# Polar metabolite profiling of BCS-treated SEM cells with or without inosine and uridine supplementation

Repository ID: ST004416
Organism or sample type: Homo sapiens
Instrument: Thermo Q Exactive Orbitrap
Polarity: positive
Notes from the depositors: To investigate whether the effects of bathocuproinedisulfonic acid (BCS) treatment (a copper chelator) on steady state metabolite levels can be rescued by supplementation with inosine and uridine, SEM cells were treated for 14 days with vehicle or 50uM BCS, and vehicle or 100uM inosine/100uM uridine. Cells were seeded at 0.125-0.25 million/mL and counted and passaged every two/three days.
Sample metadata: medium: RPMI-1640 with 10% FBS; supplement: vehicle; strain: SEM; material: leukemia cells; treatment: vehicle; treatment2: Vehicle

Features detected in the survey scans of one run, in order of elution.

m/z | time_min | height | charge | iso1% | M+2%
184.082 | 11.41 | 8.9e4 | - | - | -
144.138 | 11.41 | 4.8e4 | - | - | -
280.066 | 11.41 | 4.4e4 | - | - | -
100.076 | 11.41 | 4.3e4 | - | - | -
236.998 | 11.43 | 7.1e4 | - | - | -
200.128 | 11.43 | 5.1e4 | - | - | -
504.007 | 11.43 | 4.9e4 | - | - | -
307.077 | 11.45 | 8.0e5 | 1 | 12 | -
547.972 | 11.45 | 6.8e5 | 1 | 29 | 16
523.972 | 11.45 | 2.7e5 | 1 | 25 | -
405.006 | 11.45 | 1.4e5 | - | - | -
318.053 | 11.45 | 6.9e4 | - | - | -
212.105 | 11.45 | 4.9e4 | - | - | -
101.060 | 11.45 | 4.8e4 | - | - | -
241.154 | 11.45 | 4.7e4 | - | - | -
322.295 | 11.45 | 4.2e4 | - | - | -
310.008 | 11.47 | 7.9e4 | - | - | -
97.027 | 11.47 | 5.7e4 | - | - | -
370.331 | 11.47 | 4.1e4 | - | - | -
357.042 | 11.49 | 2.1e5 | 1 | 17 | -
528.926 | 11.49 | 9.2e4 | - | - | -
335.060 | 11.49 | 7.1e4 | - | - | -
97.029 | 11.49 | 7.1e4 | - | - | -
292.981 | 11.49 | 6.3e4 | - | - | -
698.970 | 11.49 | 5.1e4 | - | - | -
256.227 | 11.49 | 5.1e4 | - | - | -
375.053 | 11.49 | 4.6e4 | - | - | -
444.031 | 11.51 | 2.5e5 | - | - | -
528.942 | 11.51 | 1.0e5 | - | - | -
184.082 | 11.51 | 8.6e4 | - | - | -
370.097 | 11.51 | 6.5e4 | - | - | -
990.913 | 11.51 | 4.0e4 | - | - | -
503.006 | 11.53 | 1.6e5 | - | - | -
269.029 | 11.53 | 1.1e5 | - | - | -
264.071 | 11.53 | 1.1e5 | - | - | -
363.066 | 11.53 | 8.7e4 | - | - | -
524.956 | 11.53 | 5.8e4 | - | - | -
118.065 | 11.53 | 4.9e4 | - | - | -
212.106 | 11.53 | 4.6e4 | - | - | -
213.094 | 11.53 | 4.2e4 | - | - | -
569.953 | 11.55 | 6.0e4 | - | - | -
524.124 | 11.55 | 5.8e4 | - | - | -
564.998 | 11.55 | 4.5e4 | - | - | -
621.938 | 11.57 | 6.3e4 | - | - | -
305.268 | 11.59 | 5.4e4 | - | - | -
380.336 | 11.59 | 5.1e4 | - | - | -
364.203 | 11.59 | 5.1e4 | - | - | -
438.220 | 11.59 | 5.0e4 | - | - | -
606.084 | 11.61 | 1.3e5 | - | - | -
213.123 | 11.61 | 5.6e4 | - | - | -
458.307 | 11.61 | 5.3e4 | - | - | -
345.042 | 11.61 | 5.1e4 | - | - | -
184.066 | 11.65 | 8.3e4 | - | - | -
277.179 | 11.65 | 4.8e4 | - | - | -
219.174 | 11.65 | 4.1e4 | - | - | -
247.045 | 11.67 | 6.8e4 | - | - | -
250.987 | 11.67 | 4.2e4 | - | - | -
288.195 | 11.69 | 4.4e4 | - | - | -
274.274 | 11.69 | 4.1e4 | - | - | -
320.060 | 11.73 | 2.2e5 | - | - | -
732.552 | 11.73 | 4.4e4 | - | - | -
379.069 | 11.75 | 8.1e4 | - | - | -
292.988 | 11.75 | 7.9e4 | - | - | -
618.448 | 11.75 | 6.0e4 | - | - | -
342.042 | 11.75 | 5.5e4 | - | - | -
167.107 | 11.75 | 4.9e4 | - | - | -
286.979 | 11.77 | 2.1e5 | - | - | -
401.092 | 11.77 | 1.1e5 | - | - | -
341.003 | 11.77 | 6.7e4 | - | - | -
665.464 | 11.77 | 5.0e4 | - | - | -
368.315 | 11.77 | 4.8e4 | - | - | -
166.071 | 11.79 | 7.3e5 | - | - | -
249.024 | 11.79 | 6.7e5 | 1 | 9 | -
278.086 | 11.79 | 4.1e5 | - | - | -
185.092 | 11.79 | 2.0e5 | - | - | -
232.081 | 11.79 | 1.6e5 | - | - | -
250.092 | 11.79 | 1.0e5 | - | - | -
368.082 | 11.79 | 8.3e4 | - | - | -
185.128 | 11.79 | 8.0e4 | - | - | -
488.124 | 11.79 | 7.2e4 | - | - | -
409.059 | 11.79 | 6.6e4 | - | - | -
438.220 | 11.79 | 5.5e4 | - | - | -
155.045 | 11.79 | 5.2e4 | - | - | -
172.097 | 11.79 | 4.4e4 | - | - | -
378.066 | 11.81 | 5.7e5 | - | - | -
271.006 | 11.81 | 4.3e5 | 1 | 9 | -
382.078 | 11.81 | 2.4e5 | - | - | -
427.026 | 11.81 | 8.4e4 | - | - | -
212.087 | 11.81 | 5.5e4 | - | - | -
560.126 | 11.81 | 4.1e4 | - | - | -
365.051 | 11.81 | 4.1e4 | - | - | -
383.021 | 11.83 | 6.6e5 | 1 | 16 | -
399.092 | 11.83 | 2.4e5 | - | - | -
405.044 | 11.83 | 2.3e5 | - | - | -
618.197 | 11.83 | 2.0e5 | - | - | -
369.249 | 11.83 | 1.1e5 | - | - | -
233.027 | 11.83 | 8.3e4 | - | - | -
381.082 | 11.83 | 7.1e4 | - | - | -
404.048 | 11.83 | 6.7e4 | - | - | -
440.103 | 11.83 | 5.7e4 | - | - | -
516.119 | 11.83 | 5.6e4 | - | - | -
256.263 | 11.83 | 4.3e4 | - | - | -
614.482 | 11.83 | 4.2e4 | - | - | -
158.117 | 11.83 | 4.2e4 | - | - | -
263.087 | 11.85 | 4.5e5 | 1 | 10 | -
618.072 | 11.85 | 2.5e5 | - | - | -
398.995 | 11.85 | 1.4e5 | - | - | -
344.048 | 11.85 | 8.7e4 | - | - | -
322.992 | 11.85 | 7.9e4 | - | - | -
546.988 | 11.85 | 7.7e4 | - | - | -
507.962 | 11.85 | 6.6e4 | - | - | -
212.106 | 11.85 | 5.7e4 | - | - | -
112.051 | 11.85 | 5.1e4 | - | - | -
271.226 | 11.85 | 4.9e4 | - | - | -
432.042 | 11.85 | 4.2e4 | - | - | -
328.074 | 11.87 | 4.3e5 | 1 | 9 | -
184.082 | 11.87 | 7.8e4 | - | - | -
289.066 | 11.87 | 5.3e4 | - | - | -
455.021 | 11.87 | 5.2e4 | - | - | -
288.082 | 11.87 | 4.7e4 | - | - | -
383.061 | 11.87 | 4.1e4 | - | - | -
505.959 | 11.89 | 4.2e5 | - | - | -
172.116 | 11.89 | 6.1e4 | - | - | -
245.077 | 11.89 | 4.9e4 | - | - | -
375.053 | 11.89 | 4.8e4 | - | - | -
166.071 | 11.91 | 4.9e5 | - | - | -
418.961 | 11.91 | 4.7e5 | - | - | -
278.087 | 11.91 | 2.6e5 | - | - | -
705.938 | 11.91 | 1.4e5 | - | - | -
442.036 | 11.91 | 9.5e4 | - | - | -
706.511 | 11.91 | 9.2e4 | - | - | -
370.097 | 11.93 | 5.2e4 | - | - | -
287.039 | 11.93 | 4.2e4 | - | - | -
302.243 | 11.95 | 1.3e5 | - | - | -
181.991 | 11.95 | 5.6e4 | - | - | -
424.101 | 11.97 | 4.0e5 | 1 | 16 | -
304.023 | 11.97 | 1.4e5 | - | - | -
345.050 | 11.97 | 1.1e5 | - | - | -
396.394 | 11.97 | 9.7e4 | - | - | -
218.987 | 11.97 | 6.7e4 | - | - | -
823.428 | 11.97 | 6.7e4 | 2 | 132 | -
483.974 | 11.97 | 6.2e4 | - | - | -
527.941 | 11.97 | 5.3e4 | - | - | -
251.046 | 11.97 | 4.2e4 | - | - | -
407.042 | 11.99 | 7.4e5 | 1 | 15 | -
206.055 | 11.99 | 2.0e5 | - | - | -
480.098 | 11.99 | 1.8e5 | - | - | -
284.991 | 11.99 | 1.0e5 | - | - | -
443.304 | 11.99 | 6.3e4 | - | - | -
423.016 | 12.01 | 9.9e4 | - | - | -
367.050 | 12.01 | 9.1e4 | - | - | -
286.248 | 12.01 | 9.0e4 | - | - | -
463.071 | 12.01 | 8.9e4 | - | - | -
448.232 | 12.01 | 5.0e4 | - | - | -
425.287 | 12.01 | 4.4e4 | - | - | -
706.368 | 12.03 | 1.8e5 | - | - | -
706.224 | 12.03 | 1.7e5 | - | - | -
418.961 | 12.03 | 1.6e5 | - | - | -
289.055 | 12.03 | 1.5e5 | - | - | -
231.097 | 12.03 | 8.2e4 | - | - | -
464.940 | 12.03 | 7.7e4 | - | - | -
249.108 | 12.03 | 6.1e4 | - | - | -
502.243 | 12.03 | 5.5e4 | - | - | -
327.032 | 12.03 | 5.2e4 | - | - | -
429.025 | 12.03 | 4.9e4 | - | - | -
429.289 | 12.03 | 4.9e4 | - | - | -
365.105 | 12.03 | 4.8e4 | - | - | -
118.090 | 12.03 | 4.6e4 | - | - | -
189.160 | 12.05 | 3.1e5 | - | - | -
176.139 | 12.05 | 2.9e5 | - | - | -
343.027 | 12.05 | 1.1e5 | - | - | -
485.053 | 12.05 | 1.0e5 | - | - | -
705.795 | 12.05 | 8.5e4 | - | - | -
283.175 | 12.05 | 7.2e4 | - | - | -
259.939 | 12.05 | 6.7e4 | - | - | -
481.101 | 12.05 | 4.3e4 | - | - | -
294.115 | 12.05 | 4.3e4 | - | - | -
192.138 | 12.05 | 4.1e4 | - | - | -
243.965 | 12.07 | 4.6e5 | - | - | -
321.045 | 12.07 | 1.7e5 | - | - | -
823.595 | 12.07 | 9.2e4 | - | - | -
435.076 | 12.07 | 8.4e4 | - | - | -
184.065 | 12.07 | 6.0e4 | - | - | -
706.081 | 12.09 | 2.5e5 | - | - | -
221.003 | 12.09 | 5.1e4 | - | - | -
246.001 | 12.09 | 4.6e4 | - | - | -
334.076 | 12.11 | 1.1e5 | - | - | -
470.114 | 12.11 | 7.0e4 | - | - | -
184.067 | 12.11 | 5.2e4 | - | - | -
263.054 | 12.13 | 4.9e4 | - | - | -
234.077 | 12.15 | 3.0e5 | - | - | -
286.055 | 12.15 | 6.7e4 | - | - | -
385.061 | 12.15 | 5.4e4 | - | - | -
160.060 | 12.15 | 4.8e4 | - | - | -
387.076 | 12.15 | 4.4e4 | - | - | -
237.169 | 12.15 | 4.3e4 | - | - | -
503.064 | 12.17 | 1.0e5 | - | - | -
130.123 | 12.17 | 4.1e4 | - | - | -
475.069 | 12.18 | 8.8e4 | - | - | -
453.087 | 12.18 | 7.7e4 | - | - | -
498.109 | 12.18 | 5.4e4 | - | - | -
463.120 | 12.18 | 4.5e4 | - | - | -
331.002 | 12.18 | 4.2e4 | - | - | -
446.094 | 12.20 | 3.6e5 | 1 | 16 | -
409.058 | 12.20 | 9.2e4 | - | - | -
411.057 | 12.20 | 5.6e4 | - | - | -
473.032 | 12.22 | 9.3e4 | - | - | -
476.306 | 12.22 | 4.2e4 | - | - | -
617.947 | 12.24 | 2.7e5 | - | - | -
451.050 | 12.24 | 9.8e4 | - | - | -
445.098 | 12.24 | 9.6e4 | - | - | -
988.411 | 12.24 | 6.5e4 | - | - | -
362.041 | 12.24 | 4.8e4 | - | - | -
74.096 | 12.26 | 7.2e5 | - | - | -
618.448 | 12.26 | 9.3e4 | - | - | -
339.055 | 12.28 | 2.2e5 | - | - | -
988.705 | 12.28 | 1.4e5 | - | - | -
377.011 | 12.28 | 7.5e4 | - | - | -
386.092 | 12.28 | 5.3e4 | - | - | -
617.696 | 12.30 | 1.4e5 | - | - | -
243.158 | 12.30 | 4.6e4 | - | - | -
405.027 | 12.30 | 4.1e4 | - | - | -
191.139 | 12.30 | 4.0e4 | - | - | -
115.087 | 12.34 | 2.9e5 | - | - | -
438.220 | 12.34 | 5.8e4 | - | - | -
435.219 | 12.34 | 5.0e4 | - | - | -
988.588 | 12.36 | 1.3e5 | - | - | -
603.023 | 12.36 | 4.9e4 | - | - | -
418.961 | 12.38 | 1.8e5 | - | - | -
988.765 | 12.38 | 1.7e5 | - | - | -
363.055 | 12.38 | 1.3e5 | - | - | -
933.723 | 12.38 | 8.7e4 | - | - | -
405.009 | 12.38 | 7.8e4 | - | - | -
598.068 | 12.38 | 6.6e4 | - | - | -
70.065 | 12.38 | 6.3e4 | - | - | -
933.889 | 12.40 | 8.6e4 | - | - | -
385.037 | 12.42 | 1.1e5 | - | - | -
135.102 | 12.42 | 4.9e4 | - | - | -
174.113 | 12.42 | 4.0e4 | - | - | -
988.646 | 12.44 | 1.7e5 | - | - | -
180.894 | 12.44 | 4.3e4 | - | - | -
368.082 | 12.46 | 1.3e5 | - | - | -
988.470 | 12.46 | 1.0e5 | - | - | -
988.941 | 12.46 | 9.5e4 | - | - | -
380.082 | 12.46 | 4.6e4 | - | - | -
988.823 | 12.48 | 9.8e4 | - | - | -
438.220 | 12.48 | 4.6e4 | - | - | -
617.822 | 12.50 | 1.9e5 | 2 | 71 | -
369.053 | 12.50 | 5.3e4 | - | - | -
562.993 | 12.50 | 4.7e4 | - | - | -
373.037 | 12.52 | 9.9e4 | - | - | -
351.055 | 12.52 | 8.1e4 | - | - | -
563.977 | 12.52 | 6.4e4 | - | - | -
587.995 | 12.52 | 4.0e4 | - | - | -
442.037 | 12.54 | 5.4e4 | - | - | -
347.071 | 12.56 | 2.9e5 | - | - | -
152.056 | 12.56 | 6.8e4 | - | - | -
586.993 | 12.58 | 1.3e5 | - | - | -
988.528 | 12.58 | 1.2e5 | - | - | -
933.611 | 12.58 | 6.7e4 | - | - | -
567.947 | 12.58 | 4.1e4 | - | - | -
706.510 | 12.60 | 7.3e4 | - | - | -
523.998 | 12.62 | 6.1e5 | 1 | 12 | -
545.965 | 12.62 | 2.1e5 | 1 | 31 | -
933.721 | 12.62 | 6.5e4 | - | - | -
933.833 | 12.64 | 8.7e4 | - | - | -
988.883 | 12.64 | 8.6e4 | - | - | -
144.102 | 12.66 | 2.5e5 | - | - | -
371.021 | 12.72 | 7.2e5 | 1 | 14 | -
161.128 | 12.72 | 6.0e5 | 1 | 8 | -
386.995 | 12.72 | 1.3e5 | - | - | -
618.448 | 12.72 | 7.0e4 | - | - | -
348.056 | 12.72 | 6.3e4 | - | - | -
933.777 | 12.72 | 6.1e4 | - | - | -
331.029 | 12.74 | 2.4e5 | 1 | 13 | -
490.971 | 12.74 | 7.8e4 | - | - | -
621.693 | 12.74 | 5.5e4 | - | - | -
393.003 | 12.76 | 1.2e5 | - | - | -
340.348 | 12.78 | 4.5e4 | - | - | -
172.982 | 12.80 | 6.2e4 | - | - | -
705.794 | 12.80 | 5.5e4 | - | - | -
988.411 | 12.84 | 5.4e4 | - | - | -
175.144 | 12.84 | 4.6e4 | - | - | -
247.165 | 12.92 | 1.4e5 | - | - | -
216.632 | 12.92 | 5.8e4 | - | - | -
75.100 | 12.92 | 4.5e4 | - | - | -
251.046 | 12.94 | 4.3e4 | - | - | -
234.982 | 12.96 | 9.2e4 | - | - | -
338.071 | 12.96 | 7.8e4 | - | - | -
343.027 | 12.96 | 4.4e4 | - | - | -
993.505 | 12.96 | 4.3e4 | - | - | -
322.295 | 13.02 | 4.5e4 | - | - | -
368.315 | 13.02 | 4.1e4 | - | - | -
339.055 | 13.04 | 2.0e5 | - | - | -
361.036 | 13.06 | 5.0e5 | 1 | 8 | -
988.763 | 13.06 | 9.6e4 | - | - | -
369.053 | 13.06 | 9.3e4 | - | - | -
377.011 | 13.06 | 5.4e4 | - | - | -
242.211 | 13.06 | 4.4e4 | - | - | -
305.268 | 13.06 | 4.2e4 | - | - | -
388.022 | 13.08 | 1.0e5 | - | - | -
73.902 | 13.08 | 7.6e4 | - | - | -
988.708 | 13.08 | 6.9e4 | - | - | -
152.034 | 13.08 | 4.7e4 | - | - | -
276.071 | 13.10 | 4.1e5 | 1 | 11 | -
555.146 | 13.10 | 3.0e5 | - | - | -
258.060 | 13.10 | 2.0e5 | - | - | -
212.055 | 13.10 | 1.8e5 | - | - | -
779.699 | 13.10 | 7.4e4 | - | - | -
250.051 | 13.10 | 6.2e4 | - | - | -
706.510 | 13.10 | 6.2e4 | - | - | -
492.182 | 13.10 | 6.1e4 | - | - | -
155.045 | 13.10 | 4.6e4 | - | - | -
347.071 | 13.12 | 4.9e5 | 1 | 15 | -
380.129 | 13.12 | 3.8e5 | 1 | 14 | -
366.040 | 13.12 | 3.8e5 | 1 | 13 | -
286.055 | 13.12 | 3.5e5 | 1 | 12 | -
194.045 | 13.12 | 2.2e5 | - | - | -
367.134 | 13.12 | 2.2e5 | - | - | -
464.007 | 13.12 | 1.8e5 | - | - | -
425.139 | 13.12 | 1.5e5 | - | - | -
362.029 | 13.12 | 1.3e5 | - | - | -
73.902 | 13.12 | 1.0e5 | - | - | -
385.072 | 13.12 | 8.1e4 | - | - | -
687.110 | 13.12 | 7.5e4 | - | - | -
382.014 | 13.12 | 7.5e4 | - | - | -
353.118 | 13.12 | 6.1e4 | - | - | -
339.103 | 13.12 | 4.6e4 | - | - | -
407.054 | 13.12 | 4.3e4 | - | - | -
119.085 | 13.14 | 2.0e5 | - | - | -
441.134 | 13.14 | 9.7e4 | - | - | -
240.050 | 13.14 | 6.9e4 | - | - | -
681.100 | 13.14 | 6.5e4 | 1 | 63 | -
659.824 | 13.14 | 6.3e4 | - | - | -
785.076 | 13.14 | 5.7e4 | - | - | -
485.990 | 13.14 | 4.7e4 | - | - | -
222.039 | 13.14 | 4.1e4 | - | - | -
479.981 | 13.14 | 4.0e4 | - | - | -
246.181 | 13.16 | 4.5e5 | 1 | 12 | -
419.081 | 13.16 | 9.0e4 | - | - | -
344.080 | 13.16 | 8.7e4 | - | - | -
556.149 | 13.16 | 7.6e4 | - | - | -
129.018 | 13.16 | 5.1e4 | - | - | -
422.036 | 13.16 | 4.7e4 | - | - | -
714.892 | 13.18 | 1.4e5 | - | - | -
166.050 | 13.18 | 4.6e4 | - | - | -
344.076 | 13.20 | 5.1e4 | - | - | -
658.510 | 13.20 | 4.2e4 | - | - | -
165.051 | 13.20 | 4.0e4 | - | - | -
714.725 | 13.22 | 1.6e5 | - | - | -
714.976 | 13.22 | 8.3e4 | - | - | -
779.608 | 13.22 | 8.2e4 | - | - | -
779.335 | 13.22 | 4.7e4 | - | - | -
118.090 | 13.22 | 4.3e4 | - | - | -
779.518 | 13.24 | 8.1e4 | - | - | -
110.071 | 13.26 | 2.5e5 | - | - | -
779.426 | 13.26 | 8.0e4 | - | - | -
188.176 | 13.28 | 6.6e5 | 1 | 12 | -
993.906 | 13.28 | 4.2e4 | - | - | -
659.670 | 13.30 | 5.2e4 | - | - | -
714.558 | 13.37 | 1.4e5 | - | - | -
164.091 | 13.37 | 7.3e4 | - | - | -
157.074 | 13.37 | 5.1e4 | - | - | -
993.506 | 13.37 | 4.9e4 | - | - | -
118.079 | 13.41 | 5.2e5 | - | - | -
714.809 | 13.41 | 1.8e5 | - | - | -
199.091 | 13.41 | 9.0e4 | - | - | -
169.095 | 13.41 | 7.7e4 | - | - | -
659.901 | 13.41 | 7.5e4 | - | - | -
857.268 | 13.41 | 5.1e4 | - | - | -
779.881 | 13.41 | 4.6e4 | - | - | -
129.102 | 13.43 | 1.1e5 | - | - | -
191.077 | 13.43 | 5.1e4 | - | - | -
988.526 | 13.43 | 4.6e4 | - | - | -
154.130 | 13.45 | 6.4e4 | - | - | -
715.059 | 13.45 | 6.0e4 | - | - | -
90.095 | 13.47 | 1.2e5 | - | - | -
84.081 | 13.47 | 8.7e4 | - | - | -
779.336 | 13.47 | 7.8e4 | - | - | -
621.819 | 13.47 | 5.6e4 | - | - | -
154.124 | 13.49 | 2.1e5 | - | - | -
119.085 | 13.49 | 1.6e5 | - | - | -
177.109 | 13.49 | 1.3e5 | - | - | -
136.100 | 13.49 | 1.1e5 | - | - | -
712.219 | 13.49 | 4.6e4 | - | - | -
164.085 | 13.51 | 2.0e5 | - | - | -
714.475 | 13.51 | 1.1e5 | - | - | -
459.074 | 13.51 | 4.9e4 | - | - | -
827.754 | 13.55 | 7.9e4 | - | - | -
659.746 | 13.55 | 5.1e4 | - | - | -
614.482 | 13.57 | 4.2e4 | - | - | -
266.172 | 13.63 | 6.6e4 | - | - | -
386.995 | 13.69 | 5.6e4 | - | - | -
281.029 | 13.73 | 6.4e4 | - | - | -
710.791 | 13.73 | 5.0e4 | - | - | -
714.642 | 13.75 | 1.4e5 | - | - | -
393.003 | 13.75 | 8.6e4 | - | - | -
366.066 | 13.77 | 4.9e5 | 1 | 16 | -
371.021 | 13.77 | 2.7e5 | 1 | 15 | -
349.039 | 13.77 | 1.6e5 | - | - | -
